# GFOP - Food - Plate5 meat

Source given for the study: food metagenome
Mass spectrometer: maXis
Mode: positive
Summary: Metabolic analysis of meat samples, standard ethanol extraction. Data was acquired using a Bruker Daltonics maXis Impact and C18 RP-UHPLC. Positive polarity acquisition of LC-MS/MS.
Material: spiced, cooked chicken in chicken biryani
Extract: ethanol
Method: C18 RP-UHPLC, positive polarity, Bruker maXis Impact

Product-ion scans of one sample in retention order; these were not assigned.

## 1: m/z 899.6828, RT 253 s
productMz = { 263.135,413.161,849.420,213.084,284.121,849.673,849.915,500.191,871.426,849.164,613.241,264.137,371.151,271.055 };
ab = { 1.000,0.582,0.417,0.405,0.371,0.370,0.306,0.273,0.234,0.218,0.210,0.198,0.172,0.167 };

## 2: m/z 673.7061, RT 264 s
productMz = { 169.133,199.178,169.095,430.206,197.127,227.175,141.101,86.097,529.272,532.610,316.161,532.946,120.080,431.205 };
ab = { 1.000,0.727,0.603,0.547,0.490,0.391,0.379,0.366,0.363,0.360,0.290,0.246,0.212,0.208 };

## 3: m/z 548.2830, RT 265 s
productMz = { 301.067,302.071,229.153,110.070,129.102,368.118,120.079,453.201,86.096,70.066,481.199,169.130,515.180,197.128 };
ab = { 1.000,0.169,0.107,0.095,0.093,0.069,0.064,0.053,0.040,0.033,0.032,0.032,0.032,0.031 };

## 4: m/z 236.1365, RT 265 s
productMz = { 182.127,153.088,236.137,126.066,207.098,183.131,138.065,139.073,154.094,152.079,208.098,167.106,206.088 };
ab = { 1.000,0.329,0.200,0.086,0.081,0.081,0.055,0.049,0.040,0.037,0.028,0.024,0.021 };

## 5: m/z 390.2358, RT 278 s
productMz = { 137.058,196.143,390.236,114.065,138.061,197.146,126.066 };
ab = { 1.000,0.349,0.324,0.267,0.066,0.047,0.020 };

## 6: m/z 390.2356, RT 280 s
productMz = { 137.058,114.065,390.236,196.142,138.062,197.145,230.138,140.081 };
ab = { 1.000,0.391,0.361,0.306,0.104,0.046,0.032,0.025 };

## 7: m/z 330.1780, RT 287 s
productMz = { 284.174,149.058,330.179,316.054,285.179,228.111,241.118,182.125,150.063,105.035,287.122,255.133,152.078,288.060 };
ab = { 1.000,0.578,0.456,0.227,0.206,0.122,0.122,0.097,0.094,0.094,0.088,0.078,0.078,0.077 };

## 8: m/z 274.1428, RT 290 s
productMz = { 153.017,147.043,189.052,161.059,274.142,119.049,123.042,115.054,143.045,154.022,171.041,91.053,133.062,124.045 };
ab = { 1.000,0.483,0.349,0.144,0.127,0.124,0.089,0.082,0.068,0.067,0.058,0.046,0.044,0.037 };

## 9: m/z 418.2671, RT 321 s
productMz = { 137.058,418.265,224.174,114.066,138.060,225.180,327.182,345.193,115.067 };
ab = { 1.000,0.426,0.392,0.357,0.086,0.065,0.036,0.027,0.027 };

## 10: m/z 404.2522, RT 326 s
productMz = { 137.058,114.066,155.141,138.062 };
ab = { 1.000,0.148,0.108,0.092 };

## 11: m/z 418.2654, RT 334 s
productMz = { 114.065,137.058,418.270,115.069,146.101,151.072 };
ab = { 1.000,0.253,0.233,0.066,0.021,0.021 };

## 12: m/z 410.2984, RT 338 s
productMz = { 114.066,410.299,408.284,392.283,277.218,140.071,110.069 };
ab = { 1.000,0.350,0.113,0.067,0.054,0.052,0.050 };

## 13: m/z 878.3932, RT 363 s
productMz = { 308.123,309.126,326.134,593.258,327.137 };
ab = { 1.000,0.184,0.106,0.034,0.021 };

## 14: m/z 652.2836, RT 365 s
productMz = { 367.149,368.153,308.124,186.063,365.133,309.127,369.155 };
ab = { 1.000,0.207,0.187,0.063,0.037,0.035,0.032 };

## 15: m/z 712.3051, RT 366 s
productMz = { 427.170,428.174,216.074,308.123,217.079,429.173 };
ab = { 1.000,0.257,0.185,0.062,0.036,0.034 };

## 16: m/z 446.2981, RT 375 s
productMz = { 114.066,446.299,137.058,115.068,193.087,138.061 };
ab = { 1.000,0.327,0.180,0.060,0.029,0.026 };

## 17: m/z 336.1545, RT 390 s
productMz = { 336.155,133.065 };
ab = { 1.000,0.103 };

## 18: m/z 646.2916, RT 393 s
productMz = { 334.139,337.102,335.142,352.149,335.216,336.148,353.150,338.104 };
ab = { 1.000,0.202,0.178,0.093,0.054,0.047,0.028,0.024 };

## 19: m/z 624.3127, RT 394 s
productMz = { 622.024,312.157,227.068,540.002,313.160,477.984,558.012,112.076,475.991 };
ab = { 1.000,0.276,0.150,0.102,0.052,0.033,0.032,0.029,0.022 };

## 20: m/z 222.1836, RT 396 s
productMz = { 222.184,194.190,98.060,81.034,124.075,150.089,151.109,95.048,165.114,136.072,152.112,149.013,110.093,109.100 };
ab = { 1.000,0.146,0.138,0.135,0.127,0.125,0.098,0.067,0.061,0.058,0.057,0.056,0.053,0.051 };

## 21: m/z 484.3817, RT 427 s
productMz = { 313.272,314.279,133.084,98.983,177.110,155.010,462.333,339.220,184.072,247.054,463.338 };
ab = { 1.000,0.161,0.128,0.083,0.075,0.066,0.050,0.047,0.043,0.040,0.040 };

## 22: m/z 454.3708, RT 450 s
productMz = { 133.083,89.061,155.181,339.219,437.348,177.110,134.088 };
ab = { 1.000,0.917,0.371,0.355,0.337,0.332,0.227 };

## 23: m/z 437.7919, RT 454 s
productMz = { 339.218,321.210,357.227,322.209,184.073,406.303,391.762 };
ab = { 1.000,0.615,0.431,0.307,0.249,0.244,0.232 };

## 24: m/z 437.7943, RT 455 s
productMz = { 339.220,321.214,184.074,357.222,340.223,216.976 };
ab = { 1.000,0.343,0.335,0.233,0.212,0.188 };

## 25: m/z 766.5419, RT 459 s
productMz = { 184.072,625.514,626.519,707.493,339.287,146.979,708.501,627.522,279.267,185.076,135.116,561.517,203.178,330.271 };
ab = { 1.000,0.583,0.253,0.238,0.163,0.145,0.138,0.075,0.067,0.054,0.043,0.040,0.035,0.035 };

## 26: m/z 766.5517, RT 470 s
productMz = { 184.072,625.516,707.496,626.518,146.980,339.288,708.503,561.525,185.076,627.526,709.503,340.285,86.097,562.519 };
ab = { 1.000,0.493,0.239,0.232,0.167,0.114,0.112,0.058,0.050,0.041,0.032,0.030,0.029,0.028 };

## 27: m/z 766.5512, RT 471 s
productMz = { 184.072,625.516,626.518,146.981,707.493,339.287,708.496,279.264,185.075,627.524,561.518,340.292,709.504,203.176 };
ab = { 1.000,0.424,0.207,0.198,0.185,0.148,0.093,0.062,0.056,0.049,0.031,0.026,0.025,0.025 };

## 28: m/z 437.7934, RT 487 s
productMz = { 339.217,357.231,321.208,184.073,340.223,180.958 };
ab = { 1.000,0.358,0.333,0.218,0.156,0.119 };

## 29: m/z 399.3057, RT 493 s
productMz = { 399.307,175.013,337.201,231.078,184.073,287.136,311.185,319.196 };
ab = { 1.000,0.273,0.242,0.172,0.080,0.060,0.060,0.053 };

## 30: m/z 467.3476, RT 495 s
productMz = { 467.347,184.071,407.314 };
ab = { 1.000,0.040,0.023 };

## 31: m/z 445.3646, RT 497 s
productMz = { 443.333,337.202,184.074,319.192,339.226 };
ab = { 1.000,0.130,0.066,0.063,0.055 };

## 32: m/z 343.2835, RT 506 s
productMz = { 184.072,264.267,124.999,265.273,236.236,86.096 };
ab = { 1.000,0.621,0.217,0.076,0.068,0.044 };

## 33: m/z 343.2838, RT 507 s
productMz = { 184.072,264.267,124.999,265.270,185.074,86.098,236.238 };
ab = { 1.000,0.618,0.263,0.151,0.068,0.066,0.054 };

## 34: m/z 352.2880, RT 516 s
productMz = { 184.072,264.267,265.271,125.000,236.235,86.098,185.076,82.066,266.276 };
ab = { 1.000,0.639,0.179,0.156,0.126,0.062,0.050,0.022,0.020 };

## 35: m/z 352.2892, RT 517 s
productMz = { 184.072,264.267,124.999,236.235,265.268,86.096,185.077,256.261,266.273 };
ab = { 1.000,0.561,0.193,0.093,0.092,0.076,0.062,0.027,0.025 };

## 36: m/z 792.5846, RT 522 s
productMz = { 184.072,792.585,733.509,146.981,651.533,734.515,185.077,604.533,652.536,790.568,609.522,735.512,737.508,731.481 };
ab = { 1.000,0.305,0.230,0.208,0.124,0.110,0.095,0.066,0.059,0.045,0.042,0.039,0.038,0.035 };

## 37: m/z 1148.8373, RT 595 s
productMz = { 184.072,780.550,758.567,781.550,759.569,721.477,597.481,146.981,760.574,782.557,185.075,722.482,598.492,575.503 };
ab = { 1.000,0.588,0.429,0.254,0.184,0.152,0.079,0.078,0.071,0.064,0.063,0.056,0.040,0.025 };

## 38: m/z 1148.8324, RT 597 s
productMz = { 184.072,780.546,758.566,781.551,759.572,721.477,722.477,760.573,782.554,146.981,597.483,185.074,575.502,788.554 };
ab = { 1.000,0.562,0.407,0.259,0.187,0.141,0.083,0.079,0.076,0.073,0.064,0.060,0.039,0.036 };

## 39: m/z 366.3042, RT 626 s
productMz = { 184.072,264.268,265.270,124.999,185.078,86.098,284.293 };
ab = { 1.000,0.648,0.156,0.118,0.053,0.039,0.039 };

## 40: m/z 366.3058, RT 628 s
productMz = { 184.073,264.267,125.000,265.269,185.076,82.066,86.096,284.295 };
ab = { 1.000,0.713,0.140,0.109,0.074,0.036,0.028,0.028 };

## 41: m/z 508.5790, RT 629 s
productMz = { 508.580,506.567,242.286,270.317,184.075 };
ab = { 1.000,0.063,0.026,0.023,0.020 };

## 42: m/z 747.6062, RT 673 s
productMz = { 184.072,603.533,604.536,185.075,744.578,361.272,186.077,605.541,124.999,745.583,306.277 };
ab = { 1.000,0.437,0.224,0.183,0.091,0.080,0.068,0.059,0.024,0.024,0.021 };

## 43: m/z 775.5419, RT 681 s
productMz = { 184.072,731.494,164.007,775.538,185.075,633.520,772.586,732.499,120.965,307.297,773.586,463.220,634.522,611.539 };
ab = { 1.000,0.144,0.089,0.085,0.065,0.056,0.055,0.053,0.034,0.032,0.030,0.027,0.025,0.024 };

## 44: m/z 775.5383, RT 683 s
productMz = { 184.072,731.497,164.007,185.075,775.544,732.501,633.519,772.582,463.218,773.599,307.298,120.966,520.338,634.521 };
ab = { 1.000,0.174,0.088,0.080,0.069,0.059,0.058,0.047,0.033,0.031,0.028,0.027,0.026,0.021 };

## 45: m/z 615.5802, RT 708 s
productMz = { 615.578,614.585 };
ab = { 1.000,0.023 };

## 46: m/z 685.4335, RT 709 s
productMz = { 685.434,683.441 };
ab = { 1.000,0.023 };

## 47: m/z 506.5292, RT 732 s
productMz = { 506.531,254.245,282.276,255.251 };
ab = { 1.000,0.060,0.035,0.033 };

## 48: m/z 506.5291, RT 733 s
productMz = { 506.527,282.279,254.245,254.285,504.526 };
ab = { 1.000,0.058,0.055,0.021,0.021 };

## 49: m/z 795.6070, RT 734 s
productMz = { 184.073,146.981,792.579,733.506,735.520,795.603,732.500,185.076,736.532,734.510,791.578,793.583,611.509,86.098 };
ab = { 1.000,0.197,0.171,0.138,0.125,0.082,0.077,0.066,0.061,0.053,0.049,0.046,0.039,0.030 };

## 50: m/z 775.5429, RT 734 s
productMz = { 184.073,731.499,721.509,164.009,185.077,146.981,732.501,775.546,387.286,772.614,633.516,307.299,773.619,120.966 };
ab = { 1.000,0.210,0.107,0.097,0.085,0.084,0.083,0.079,0.070,0.067,0.061,0.045,0.037,0.035 };

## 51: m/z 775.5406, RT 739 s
productMz = { 184.072,731.495,721.515,146.982,164.007,732.498,185.077,775.543,307.300,772.621,387.287,633.521,463.224,120.967 };
ab = { 1.000,0.169,0.099,0.098,0.096,0.087,0.073,0.061,0.060,0.059,0.053,0.048,0.039,0.037 };

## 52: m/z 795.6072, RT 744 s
productMz = { 184.073,146.982,792.579,735.526,733.506,795.603,732.503,793.579,736.528,734.511,185.077,611.503,791.581,86.097 };
ab = { 1.000,0.293,0.217,0.168,0.165,0.111,0.087,0.060,0.054,0.051,0.047,0.039,0.037,0.035 };

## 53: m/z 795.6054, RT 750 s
productMz = { 184.073,146.981,735.524,792.581,733.504,795.602,736.531,732.500,185.077,793.580,791.572,589.553,734.520,611.519 };
ab = { 1.000,0.357,0.248,0.247,0.228,0.147,0.098,0.092,0.088,0.087,0.077,0.057,0.055,0.047 };

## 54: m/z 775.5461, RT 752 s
productMz = { 184.073,731.499,721.513,185.076,164.008,146.981,775.540,772.619,773.622,387.289,633.521,732.501,307.300,463.221 };
ab = { 1.000,0.133,0.090,0.084,0.078,0.070,0.063,0.061,0.057,0.053,0.051,0.050,0.047,0.038 };

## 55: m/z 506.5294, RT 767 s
productMz = { 506.529,254.248,256.268 };
ab = { 1.000,0.073,0.044 };

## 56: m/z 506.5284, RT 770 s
productMz = { 506.530,254.249,282.315 };
ab = { 1.000,0.095,0.056 };

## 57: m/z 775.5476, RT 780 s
productMz = { 184.073,731.500,721.514,772.622,185.075,146.980,164.008,387.286,775.550,773.627,732.500,633.524,463.228,120.966 };
ab = { 1.000,0.118,0.077,0.076,0.071,0.061,0.055,0.053,0.048,0.044,0.036,0.026,0.024,0.022 };

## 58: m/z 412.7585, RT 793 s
productMz = { 184.073,124.998,86.095,189.004,163.012,131.000,203.022,155.002,183.032,185.077,174.988,157.012,335.151,339.214 };
ab = { 1.000,0.131,0.095,0.090,0.082,0.080,0.070,0.065,0.065,0.065,0.063,0.060,0.060,0.055 };

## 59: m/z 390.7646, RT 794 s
productMz = { 337.204,319.194,338.207,339.219,180.956,198.967,136.931,355.218,184.074,216.976,86.097,320.196,154.942,162.949 };
ab = { 1.000,0.263,0.211,0.133,0.088,0.085,0.081,0.080,0.080,0.075,0.071,0.068,0.063,0.061 };

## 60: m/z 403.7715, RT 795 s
productMz = { 337.204,319.197,184.073,338.207,355.214,162.945,180.959,343.196,198.969,216.980,385.280,339.219,125.000,363.219 };
ab = { 1.000,0.373,0.214,0.200,0.150,0.105,0.097,0.097,0.091,0.081,0.077,0.070,0.069,0.068 };

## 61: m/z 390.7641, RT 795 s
productMz = { 337.204,319.194,338.208,184.073,355.216,180.957,104.106,339.218,136.930,154.941,357.229,210.966,172.950,216.978 };
ab = { 1.000,0.344,0.183,0.146,0.126,0.107,0.102,0.096,0.091,0.087,0.068,0.067,0.063,0.058 };

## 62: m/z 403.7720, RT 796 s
productMz = { 337.204,319.195,338.207,184.074,198.966,104.107,376.275,125.001,355.215,180.956,216.977,162.946,264.269,115.963 };
ab = { 1.000,0.271,0.194,0.128,0.123,0.112,0.106,0.101,0.100,0.090,0.083,0.071,0.069,0.065 };
